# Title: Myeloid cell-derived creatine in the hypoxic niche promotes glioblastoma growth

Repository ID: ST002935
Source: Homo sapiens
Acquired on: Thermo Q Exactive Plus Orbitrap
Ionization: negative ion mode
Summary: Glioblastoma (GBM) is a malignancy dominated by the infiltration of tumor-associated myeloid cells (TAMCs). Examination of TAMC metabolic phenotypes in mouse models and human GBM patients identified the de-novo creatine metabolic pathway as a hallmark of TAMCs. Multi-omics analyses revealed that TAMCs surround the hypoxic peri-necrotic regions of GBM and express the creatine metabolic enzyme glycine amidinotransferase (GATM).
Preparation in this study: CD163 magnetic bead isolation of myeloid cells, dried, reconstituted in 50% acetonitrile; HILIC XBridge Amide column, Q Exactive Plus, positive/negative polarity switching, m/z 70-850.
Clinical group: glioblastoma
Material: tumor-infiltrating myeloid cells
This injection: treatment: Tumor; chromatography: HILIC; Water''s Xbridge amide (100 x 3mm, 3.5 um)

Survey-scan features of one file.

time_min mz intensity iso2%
3.60 216.985 2.2e5 -
3.63 790.566 3.2e5 -
3.66 211.010 4.1e6 8
3.66 186.966 1.0e6 -
3.66 83.025 5.5e5 -
3.66 188.963 3.8e5 -
3.66 201.150 1.9e5 -
3.66 241.031 1.6e5 -
3.70 143.108 8.3e6 -
3.70 253.145 4.6e5 -
3.73 60.017 3.9e6 -
3.73 130.087 1.3e6 -
3.73 116.072 9.9e5 -
3.73 208.935 3.8e5 -
3.73 210.932 1.9e5 -
3.76 120.038 1.2e6 -
3.76 173.004 4.0e5 -
3.76 82.954 2.4e5 -
3.79 119.031 2.3e5 -
3.82 89.025 2.1e6 -
3.85 112.052 1.1e6 -
3.85 249.113 1.9e5 -
3.89 188.952 6.6e6 66
3.89 192.946 6.7e5 -
3.89 885.556 2.0e5 -
3.92 120.038 1.3e6 -
3.92 112.052 1.3e6 -
3.92 61.988 8.9e5 -
3.92 129.056 6.3e5 -
3.92 110.976 5.6e5 -
3.98 165.056 1.7e5 -
3.98 119.947 1.6e5 -
4.01 60.017 3.6e6 -
4.01 89.025 2.3e6 -
4.01 61.018 2.1e6 -
4.01 92.035 1.1e6 -
4.01 116.072 1.0e6 -
4.04 146.966 2.2e6 -
4.04 88.041 1.9e6 -
4.04 134.895 4.7e5 -
4.04 209.949 4.5e5 -
4.04 162.940 3.1e5 -
4.08 61.988 3.4e6 -
4.08 119.031 2.4e5 -
4.11 89.025 2.2e6 -
4.14 130.087 1.4e6 -
4.21 120.038 1.4e6 -
4.21 114.056 1.0e6 -
4.21 135.045 1.9e5 -
4.37 92.035 1.1e6 -
4.40 128.035 5.8e5 -
4.47 116.072 1.0e6 -
4.53 60.017 3.8e6 -
4.56 115.004 4.4e5 -
4.63 61.018 2.3e6 -
4.63 88.041 1.7e6 -
4.69 60.017 3.9e6 -
4.69 130.087 1.4e6 -
4.69 120.038 1.3e6 -
4.69 112.052 1.2e6 -
4.69 128.035 6.1e5 -
4.69 119.031 2.5e5 -
4.76 116.072 9.6e5 -
4.79 112.052 1.2e6 -
4.79 129.019 5.8e5 -
4.82 130.087 1.3e6 -
4.86 83.025 7.2e5 -
4.89 60.017 3.9e6 -
4.95 84.009 2.8e5 -
5.01 116.072 9.3e5 -
5.01 119.031 2.2e5 -
5.05 121.029 7.5e5 -
5.08 61.018 2.4e6 -
5.08 112.052 1.2e6 -
5.11 80.917 4.7e5 -
5.17 60.017 3.5e6 -
5.17 78.919 4.8e5 -
5.21 120.038 1.3e6 -
5.21 80.917 4.8e5 -
5.34 83.025 9.4e5 -
5.37 61.018 2.0e6 -
5.37 112.052 1.2e6 -
5.37 116.072 1.0e6 -
5.37 416.022 6.0e5 -
5.43 61.018 2.4e6 -
5.47 92.035 1.1e6 -
5.53 61.018 2.3e6 -
5.56 128.035 6.4e5 -
5.56 119.031 2.3e5 -
5.63 114.056 9.6e5 -
5.66 112.052 1.1e6 -
5.72 96.970 3.8e5 -
5.76 89.025 2.4e6 -
5.79 92.035 1.3e6 -
5.79 114.056 1.0e6 -
5.79 83.025 8.9e5 -
5.82 60.017 3.9e6 -
5.82 88.041 2.0e6 -
5.82 130.087 1.6e6 -
5.82 120.038 1.4e6 -
